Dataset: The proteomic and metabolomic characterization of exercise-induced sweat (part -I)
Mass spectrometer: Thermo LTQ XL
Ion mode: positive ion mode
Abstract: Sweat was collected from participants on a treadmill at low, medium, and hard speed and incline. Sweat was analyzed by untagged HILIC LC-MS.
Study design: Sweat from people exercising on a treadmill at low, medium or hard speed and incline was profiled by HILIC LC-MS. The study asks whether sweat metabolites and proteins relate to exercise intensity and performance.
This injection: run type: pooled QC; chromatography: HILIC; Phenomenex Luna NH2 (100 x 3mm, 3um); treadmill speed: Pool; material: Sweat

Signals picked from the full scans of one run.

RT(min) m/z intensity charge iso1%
4.46 72.081 1.2e5 - -
4.47 87.092 1.0e5 - -
4.47 124.087 1.2e5 - -
4.53 74.060 1.1e5 - -
4.64 78.031 1.2e5 - -
4.64 199.990 1.1e5 - -
4.64 64.004 1.1e5 - -
4.74 124.100 1.2e5 - -
4.74 242.926 1.3e5 - -
4.81 186.870 1.3e5 - -
4.81 199.990 1.2e5 - -
4.81 295.943 1.2e5 - -
4.90 90.091 1.3e5 - -
4.94 74.060 1.1e5 - -
4.96 90.091 9.1e4 - -
5.00 124.100 9.9e4 - -
5.07 86.096 1.1e5 - -
5.07 195.123 1.0e5 - -
5.10 72.081 8.6e4 - -
5.12 62.060 1.1e5 - -
5.13 294.940 9.1e4 - -
5.17 186.855 1.2e5 - -
5.22 72.081 1.1e5 - -
5.26 132.003 9.9e4 - -
5.28 72.081 9.0e4 - -
5.29 83.060 9.0e4 - -
5.31 86.096 1.2e5 - -
5.34 72.080 1.1e5 - -
5.40 86.096 1.2e5 - -
5.46 195.122 8.9e4 - -
5.50 86.096 9.6e4 - -
5.51 186.884 1.2e5 - -
5.54 195.122 1.1e5 - -
5.54 90.091 1.2e5 - -
5.57 124.086 1.1e5 - -
5.59 195.122 1.3e5 - -
5.60 226.951 1.2e5 - -
5.61 86.096 1.1e5 - -
5.61 72.080 1.2e5 - -
5.62 90.976 1.0e5 - -
5.62 186.876 1.2e5 - -
5.64 113.107 1.1e5 - -
5.65 72.081 9.0e4 - -
5.66 94.062 1.1e5 - -
5.66 86.096 9.3e4 - -
5.68 226.951 1.2e5 - -
5.69 75.100 1.2e5 - -
5.69 90.091 1.2e5 - -
5.74 84.081 7.8e4 - -
5.75 72.080 1.1e5 - -
5.76 124.086 9.2e4 - -
5.81 72.081 9.8e4 - -
5.83 65.019 1.2e5 - -
5.83 75.100 1.1e5 - -
5.84 72.080 9.6e4 - -
5.85 124.087 1.2e5 - -
5.90 75.100 1.2e5 - -
5.91 124.087 1.1e5 - -
5.92 83.060 1.2e5 - -
5.93 79.043 1.2e5 - -
5.95 124.086 8.6e4 - -
6.07 115.086 1.3e5 - -
6.09 83.060 1.1e5 - -
6.09 65.019 8.6e4 - -
6.11 139.119 1.2e5 - -
6.14 73.076 1.0e5 - -
6.15 86.096 1.1e5 - -
6.18 139.119 1.2e5 - -
6.18 115.086 1.0e5 - -
6.20 76.039 1.2e5 - -
6.20 186.897 1.2e5 - -
6.29 72.080 1.3e5 - -
6.30 286.152 1.2e5 - -
6.39 86.096 1.1e5 - -
6.47 86.096 1.1e5 - -
6.48 73.076 9.7e4 - -
6.58 115.087 1.1e5 - -
6.58 124.087 9.1e4 - -
6.60 86.096 1.3e5 - -
6.63 86.096 1.3e5 - -
6.64 163.071 1.0e5 - -
6.73 72.081 1.1e5 - -
6.75 86.096 1.3e5 - -
6.84 156.076 1.3e5 - -
6.85 86.096 1.2e5 - -
6.86 73.075 8.0e4 - -
6.90 86.096 1.3e5 - -
6.90 72.080 1.1e5 - -
6.90 73.076 9.2e4 - -
6.92 139.118 1.1e5 - -
7.10 86.096 1.2e5 - -
7.21 75.100 1.1e5 - -
7.30 72.081 1.0e5 - -
7.48 72.080 1.3e5 - -
7.51 213.099 1.2e5 - -
7.59 73.076 9.6e4 - -
8.16 72.081 1.0e5 - -
8.19 73.076 1.2e5 - -
8.21 90.091 1.2e5 - -
8.22 124.087 1.3e5 - -
8.43 72.080 1.2e5 - -
8.46 83.060 1.0e5 - -
8.52 72.081 1.2e5 - -
8.55 73.076 1.2e5 - -
8.56 115.086 1.0e5 - -
8.58 73.076 1.2e5 - -
8.65 116.070 1.1e5 - -
8.69 116.070 1.2e5 - -
8.92 115.086 1.2e5 - -
8.98 83.060 1.1e5 - -
8.99 73.076 1.3e5 - -
9.04 124.087 1.3e5 - -
9.26 83.060 1.3e5 - -
9.32 72.081 1.3e5 - -
9.60 116.070 1.3e5 - -
9.70 72.081 1.2e5 - -
10.62 124.100 1.3e5 - -
10.77 72.080 1.2e5 - -
12.41 195.122 1.2e5 - -
12.73 83.060 1.0e5 - -
12.76 102.128 1.2e5 - -
12.80 73.076 1.3e5 - -
12.93 72.080 1.1e5 - -
12.94 102.128 1.2e5 - -
13.10 79.990 1.2e5 - -
13.18 79.989 1.2e5 - -
13.21 83.060 1.2e5 - -
13.21 75.100 1.2e5 - -
13.27 90.091 1.1e5 - -
13.28 79.990 1.3e5 - -
13.36 87.091 1.2e5 - -
13.37 139.119 8.9e4 - -
13.58 90.092 1.1e5 - -
13.61 90.091 1.1e5 - -
13.75 86.096 9.7e4 - -
13.79 72.080 1.1e5 - -
13.80 105.042 1.0e5 - -
13.81 70.065 1.1e5 - -
13.87 86.096 1.2e5 - -
13.91 72.081 8.5e4 - -
14.02 87.091 1.1e5 - -
14.02 105.042 1.1e5 - -
14.02 70.065 1.1e5 - -
14.04 105.042 1.2e5 - -
14.09 105.042 1.1e5 - -
14.10 70.065 1.2e5 - -
14.12 87.091 1.2e5 - -
14.14 75.100 1.1e5 - -
14.22 195.122 1.2e5 - -
14.25 75.100 1.1e5 - -
14.26 195.123 1.2e5 - -
14.31 75.100 1.2e5 - -
14.34 70.065 8.7e4 - -
14.35 73.076 8.0e4 - -
14.39 83.060 9.5e4 - -
14.44 195.122 1.1e5 - -
14.46 74.060 1.0e5 - -
14.47 70.065 1.2e5 - -
14.49 76.039 1.0e5 - -
14.55 75.100 9.3e4 - -
14.56 73.076 1.2e5 - -
14.56 74.060 1.3e5 - -
14.60 75.100 1.2e5 - -
14.68 83.060 1.2e5 - -
14.74 70.065 1.1e5 - -
14.74 61.039 9.7e4 - -
14.76 195.122 1.2e5 - -
14.80 83.060 9.6e4 - -
14.84 70.065 8.3e4 - -
14.88 83.060 7.7e4 - -
14.90 75.100 9.0e4 - -
14.93 70.065 8.6e4 - -
15.07 70.065 1.2e5 - -
15.08 195.123 1.0e5 - -
15.11 70.065 9.7e4 - -
15.11 73.076 1.0e5 - -
15.13 83.060 1.1e5 - -
15.13 217.105 1.1e5 - -
15.19 83.060 1.1e5 - -
15.21 217.105 1.2e5 - -
15.27 70.065 9.0e4 - -
15.34 83.060 1.1e5 - -
15.41 73.076 8.3e4 - -
15.55 74.060 1.1e5 - -
15.60 83.060 9.2e4 - -
15.66 83.060 8.6e4 - -
15.67 70.065 1.1e5 - -
15.67 75.100 9.6e4 - -
15.81 186.857 1.3e5 - -
15.82 195.121 9.2e4 - -
15.84 70.065 1.1e5 - -
15.86 86.096 1.2e5 - -
15.87 83.060 9.8e4 - -
15.97 70.065 8.9e4 - -
16.00 74.060 1.1e5 - -
16.04 75.100 9.4e4 - -
16.10 83.060 1.2e5 - -
16.20 70.065 1.1e5 - -
16.21 186.866 1.2e5 - -
16.22 74.060 1.2e5 - -
16.25 73.076 1.1e5 - -
16.28 70.065 1.2e5 - -
16.31 74.060 1.2e5 - -
16.32 195.121 8.8e4 - -
16.37 74.060 1.1e5 - -
16.57 75.100 1.0e5 - -
16.59 86.096 1.2e5 - -
16.62 73.076 9.4e4 - -
16.65 86.096 9.3e4 - -
16.70 186.856 1.1e5 - -
16.73 86.096 1.2e5 - -
16.74 87.091 8.6e4 - -
16.77 83.060 8.1e4 - -
16.78 186.852 1.0e5 - -
16.85 124.086 1.2e5 - -
16.86 87.092 1.2e5 - -
16.90 83.060 9.4e4 - -
16.95 74.060 1.0e5 - -
16.99 73.076 8.3e4 - -
17.00 195.123 9.5e4 - -
17.03 74.060 1.2e5 - -
17.07 195.123 7.4e4 - -
17.08 86.096 1.1e5 - -
17.13 195.122 1.0e5 - -
17.18 86.096 1.2e5 - -
17.24 87.092 1.2e5 - -
17.25 75.099 8.9e4 - -
17.26 186.893 1.2e5 - -
17.34 86.096 1.2e5 - -
17.42 74.060 1.3e5 - -
17.44 86.096 1.1e5 - -
17.45 87.091 1.0e5 - -
17.50 74.060 1.0e5 - -
17.53 86.096 1.0e5 - -
17.63 74.060 1.2e5 - -
17.66 86.096 7.9e4 - -
17.72 83.060 9.6e4 - -
17.72 124.087 1.2e5 - -
17.72 86.096 1.3e5 - -
17.77 87.091 1.1e5 - -
17.77 74.060 1.1e5 - -
17.82 186.887 1.1e5 - -
17.82 87.091 9.5e4 - -
17.86 124.087 1.3e5 - -
17.86 186.896 1.1e5 - -
17.90 74.060 1.2e5 - -
17.90 186.852 1.1e5 - -
17.94 186.885 1.1e5 - -
17.96 124.087 1.1e5 - -
17.97 86.096 1.1e5 - -
18.00 86.096 1.1e5 - -
18.00 74.060 1.1e5 - -
18.01 87.091 1.2e5 - -
18.09 70.065 8.9e4 - -
18.09 186.886 1.1e5 - -
18.15 73.076 8.9e4 - -
18.16 86.096 1.2e5 - -
18.18 74.060 1.1e5 - -
18.22 87.092 1.2e5 - -
18.40 86.096 9.4e4 - -
18.41 186.870 1.2e5 - -
18.45 74.060 1.1e5 - -
18.50 124.086 1.1e5 - -
18.53 74.060 1.3e5 - -
18.53 86.096 1.2e5 - -
18.55 87.092 9.7e4 - -
18.58 124.087 1.1e5 - -
18.62 90.055 1.3e5 - -
18.62 73.076 1.2e5 - -
18.66 74.060 1.0e5 - -
18.67 73.076 8.6e4 - -
18.76 195.123 9.7e4 - -
18.82 86.096 9.8e4 - -
18.84 74.060 1.2e5 - -
18.84 186.873 1.1e5 - -
18.95 74.060 1.2e5 - -
19.01 87.092 1.0e5 - -
19.02 186.892 1.2e5 - -
19.02 75.099 9.2e4 - -
19.03 86.096 9.1e4 - -
19.05 74.060 1.2e5 - -
19.05 87.091 1.2e5 - -
19.11 86.096 9.5e4 - -
19.15 74.060 1.2e5 - -
19.18 124.087 1.1e5 - -
19.23 86.096 1.1e5 - -
19.25 90.055 1.0e5 - -
19.29 186.875 1.3e5 - -
19.32 74.060 1.1e5 - -
19.33 90.055 1.2e5 - -
19.35 86.096 1.2e5 - -
19.35 90.055 1.0e5 - -
19.48 72.081 9.0e4 - -
19.51 74.060 1.3e5 - -
19.63 72.081 7.4e4 - -
19.66 86.096 7.7e4 - -
19.68 73.076 8.7e4 - -
19.69 86.096 9.8e4 - -
19.71 124.086 1.2e5 - -
19.74 74.060 1.2e5 - -
19.74 70.065 8.3e4 - -
19.76 87.092 1.2e5 - -
19.79 186.863 1.1e5 - -
19.81 87.092 1.2e5 - -
19.84 83.060 8.9e4 - -
19.88 90.055 1.2e5 - -
19.90 86.096 1.3e5 - -
19.93 86.096 1.0e5 - -
19.96 83.060 1.0e5 - -
19.97 124.087 1.3e5 - -
20.04 87.091 1.1e5 - -
20.04 74.060 1.1e5 - -
20.21 86.096 1.2e5 - -
20.24 186.861 1.2e5 - -
20.25 87.091 1.2e5 - -
20.27 74.060 1.1e5 - -
20.32 86.096 1.0e5 - -
20.34 74.060 1.2e5 - -
20.38 87.092 9.8e4 - -
20.38 90.055 1.3e5 - -
20.41 87.091 1.1e5 - -
20.41 90.055 1.3e5 - -
20.44 186.877 1.2e5 - -
20.48 87.091 1.1e5 - -
20.48 86.096 1.1e5 - -
20.50 90.055 9.9e4 - -
20.54 90.055 1.1e5 - -
20.61 90.055 1.1e5 - -
20.62 87.091 1.1e5 - -
20.63 186.881 1.2e5 - -
20.65 73.076 8.7e4 - -
20.65 87.092 1.2e5 - -
20.66 72.081 8.3e4 - -
20.67 186.882 1.2e5 - -
20.70 86.096 1.0e5 - -
20.72 124.087 1.2e5 - -
20.75 86.096 1.2e5 - -
20.76 73.076 8.1e4 - -
20.77 87.091 1.2e5 - -
20.77 90.055 1.2e5 - -
20.86 86.096 1.2e5 - -
20.92 409.148 9.2e4 - -
20.92 124.087 9.5e4 - -
20.97 124.087 1.1e5 - -
20.99 86.096 1.1e5 - -
21.00 116.070 1.1e5 - -
21.01 87.091 1.1e5 - -
21.06 74.060 1.2e5 - -
21.09 90.055 1.2e5 - -
21.14 86.096 1.0e5 - -
21.16 74.060 1.1e5 - -
21.17 124.086 1.2e5 - -
21.17 75.100 7.5e4 - -
21.18 74.060 9.4e4 - -
21.21 186.897 9.7e4 - -
21.21 90.055 9.4e4 - -
21.22 86.096 1.1e5 - -
21.23 124.087 1.1e5 - -
21.24 74.060 1.1e5 - -
21.24 186.885 1.3e5 - -
21.28 74.060 1.0e5 - -
21.29 86.096 9.8e4 - -
21.31 87.092 1.1e5 - -
21.34 186.866 1.2e5 - -
21.36 195.123 1.1e5 - -
21.37 74.060 1.0e5 - -
21.38 73.076 8.3e4 - -
21.41 124.087 1.2e5 - -
21.48 90.055 1.2e5 - -
